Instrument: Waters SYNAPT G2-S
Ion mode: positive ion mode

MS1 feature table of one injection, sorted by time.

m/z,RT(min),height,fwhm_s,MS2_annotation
229.1580,10.71,2.5e4,18,
463.1257,10.71,2.5e4,26,
197.1322,10.71,2.5e4,18,
237.1631,10.71,2.4e4,22,
171.1165,10.71,2.2e4,18,
195.1156,10.71,2.1e4,18,
241.1942,10.71,2.1e4,23,
166.0751,10.71,2.0e4,22,
277.1941,10.71,2.0e4,22,
143.0851,10.71,2.0e4,18,
295.2407,10.71,1.9e4,35,
444.2543,10.71,1.9e4,18,
115.0545,10.71,1.8e4,18,
156.0920,10.71,1.8e4,18,
263.1786,10.71,1.7e4,18,
243.1734,10.71,1.7e4,23,
129.0687,10.71,1.7e4,18,
168.0810,10.71,1.5e4,18,
463.2312,10.71,1.5e4,31,
554.2503,10.80,8.3e4,23,
413.2643,10.80,6.5e4,31,
502.2568,10.80,6.5e4,23,
484.2466,10.80,5.8e4,23,
395.2539,10.80,3.4e4,23,
520.2677,10.86,2.4e5,25,
560.2597,10.86,4.7e4,27,
536.2390,10.86,1.8e4,40,
542.2495,11.01,5.3e4,27,
447.2695,11.01,4.3e4,27,
355.2620,11.07,1.7e6,18,
412.2831,11.07,8.2e5,16,
430.2935,11.07,2.6e5,30,
387.2515,11.07,1.9e5,13,
671.3366,11.07,1.2e5,16,
666.3815,11.07,9.2e4,16,
369.2410,11.07,9.1e4,16,
351.2303,11.07,4.8e4,16,
393.3131,11.07,4.5e4,18,
631.3438,11.07,3.6e4,27,
309.2567,11.07,2.8e4,16,
476.2804,11.07,2.5e4,43,
460.2497,11.07,2.4e4,22,
161.1325,11.07,2.2e4,43,
373.2720,11.16,3.2e5,18,
411.3240,11.16,5.3e4,18,
489.3167,11.16,5.1e4,22,
478.2597,11.16,5.0e4,22,
613.3338,11.16,3.5e4,25,
685.3520,11.16,3.1e4,22,
595.3237,11.16,2.6e4,22,
429.3352,11.16,2.5e4,14,
173.1323,11.16,2.5e4,43,
423.2864,11.16,2.4e4,18,
473.3222,11.16,2.2e4,31,
487.3370,11.16,1.6e4,22,
325.2516,11.16,1.5e4,18,
353.2466,11.22,2.2e6,13,
335.2361,11.22,7.7e5,18,
429.2596,11.22,7.5e5,18,
371.2569,11.22,7.2e5,13,C24H35O3+
317.2252,11.22,2.4e5,27,
389.2672,11.22,2.4e5,22,
271.1686,11.22,2.1e5,39,
227.1427,11.22,4.8e4,18,
285.1841,11.22,4.4e4,18,
245.1531,11.22,3.1e4,18,
155.0855,11.22,2.6e4,18,
197.1323,11.22,2.5e4,22,
561.2458,11.22,2.4e4,18,
143.0855,11.22,2.4e4,18,
307.2408,11.22,2.2e4,18,
181.1012,11.22,1.7e4,44,
426.3016,11.22,1.6e4,18,
341.2463,11.22,1.5e4,36,
504.2733,11.31,2.5e5,22,
486.2628,11.31,2.0e5,14,
382.2030,11.31,4.4e4,18,
208.0633,11.31,4.3e4,27,
299.1382,11.31,3.7e4,18,
126.0221,11.31,3.6e4,22,
354.1722,11.31,3.5e4,18,
201.1635,11.31,3.3e4,31,
175.1481,11.31,1.9e4,43,
303.2308,11.31,1.7e4,36,
464.2815,11.37,5.5e6,18,
522.2836,11.37,6.9e5,18,
339.2671,11.37,1.7e5,25,
399.3241,11.37,1.1e5,18,
417.3345,11.37,1.1e5,22,
475.3373,11.37,6.5e4,25,
321.2564,11.37,6.0e4,31,
301.2152,11.37,4.0e4,22,
647.3374,11.37,3.8e4,18,
453.2977,11.37,3.4e4,18,
471.3079,11.37,3.2e4,31,
455.2755,11.37,1.7e4,22,
435.2869,11.37,1.5e4,27,
421.3080,11.37,1.5e4,44,
482.2914,11.46,2.7e5,17,
512.3346,11.46,1.5e5,17,
544.2655,11.46,1.1e5,22,
381.3137,11.46,5.6e4,22,
457.3285,11.46,3.4e4,17,
502.2963,11.46,3.3e4,25,
467.3132,11.46,1.8e4,39,
355.2636,11.52,7.5e6,13,
356.2659,11.52,3.0e6,18,
431.2757,11.52,1.5e6,18,
373.2730,11.52,1.1e6,13,
337.2520,11.52,5.2e5,18,
319.2413,11.52,3.2e5,18,
209.1324,11.52,1.2e5,18,
213.1636,11.52,1.1e5,18,
199.1480,11.52,7.7e4,18,
241.1947,11.52,7.1e4,18,
227.1431,11.52,7.0e4,18,
245.1534,11.52,6.9e4,18,
239.1791,11.52,6.4e4,18,
159.1169,11.52,6.3e4,18,
781.5555,11.52,6.2e4,18,
227.1791,11.52,5.9e4,18,
185.1325,11.52,5.3e4,18,
247.1687,11.52,5.3e4,18,
255.2098,11.52,5.1e4,18,
145.1015,11.52,5.0e4,18,
273.1843,11.52,4.8e4,18,
183.1167,11.52,4.7e4,18,
211.1479,11.52,4.7e4,18,
313.2156,11.52,4.6e4,27,
128.0624,11.52,4.6e4,18,
141.0703,11.52,4.3e4,18,
259.1688,11.52,4.2e4,22,
157.1013,11.52,4.2e4,18,
225.1634,11.52,3.6e4,18,
171.1169,11.52,3.6e4,18,
155.0856,11.52,3.1e4,18,
165.0700,11.52,3.1e4,18,
169.1012,11.52,3.0e4,18,
237.1634,11.52,2.7e4,18,
215.1790,11.52,2.7e4,31,
299.1998,11.52,2.6e4,18,
142.0773,11.52,2.5e4,18,
153.0699,11.52,2.3e4,18,
223.1479,11.52,2.3e4,18,
522.3223,11.52,2.2e4,18,
168.0814,11.52,2.1e4,18,
152.0622,11.52,2.1e4,18,
287.1999,11.52,2.1e4,18,
131.0860,11.52,2.0e4,18,
147.1170,11.52,1.8e4,43,
229.1583,11.52,1.8e4,31,
295.2412,11.52,1.8e4,35,
187.1481,11.52,1.8e4,52,
195.1169,11.52,1.6e4,22,
133.1013,11.52,1.6e4,39,
413.3036,11.58,3.9e5,16,C27H41O3+
489.3168,11.58,2.3e5,16,
431.3134,11.58,1.4e5,16,
615.3131,11.58,8.8e4,18,
469.2926,11.58,2.2e4,34,
485.3230,11.58,1.8e4,36,
518.3213,11.58,1.7e4,22,
451.2823,11.58,1.5e4,27,
501.3186,11.67,1.6e5,18,
463.3039,11.67,1.4e5,14,
483.3086,11.67,1.2e5,18,
437.3032,11.67,8.2e4,18,
504.3110,11.67,6.6e4,22,
455.3134,11.67,5.4e4,22,
105.0703,11.67,5.3e4,18,
485.2862,11.67,4.1e4,18,
271.2049,11.67,3.7e4,22,
534.3201,11.67,3.3e4,18,
517.3137,11.67,3.0e4,30,
419.2928,11.67,2.7e4,18,
397.3085,11.67,2.0e4,52,
427.2825,11.67,1.6e4,22,
539.2824,11.67,1.5e4,38,
560.2606,11.67,1.5e4,43,
629.3290,11.73,4.8e4,18,
395.2928,11.73,3.8e4,22,
671.3353,11.73,3.5e4,18,
631.3426,11.73,3.3e4,18,
669.3207,11.73,3.1e4,22,
425.3034,11.73,2.8e4,26,
445.2921,11.73,2.7e4,30,
407.2923,11.73,1.5e4,68,
597.3388,11.73,1.5e4,48,
411.2881,11.81,5.4e5,18,
395.3295,11.81,3.5e5,18,
429.2984,11.81,2.4e5,18,
487.3015,11.81,2.2e5,18,
413.3398,11.81,2.0e5,18,C28H45O2+
377.3191,11.81,1.3e5,18,
369.2780,11.81,1.2e5,34,
471.3427,11.81,1.1e5,23,
253.1945,11.81,6.6e4,23,
453.3321,11.81,6.3e4,18,
546.3434,11.81,5.9e4,14,
493.2961,11.81,5.5e4,23,
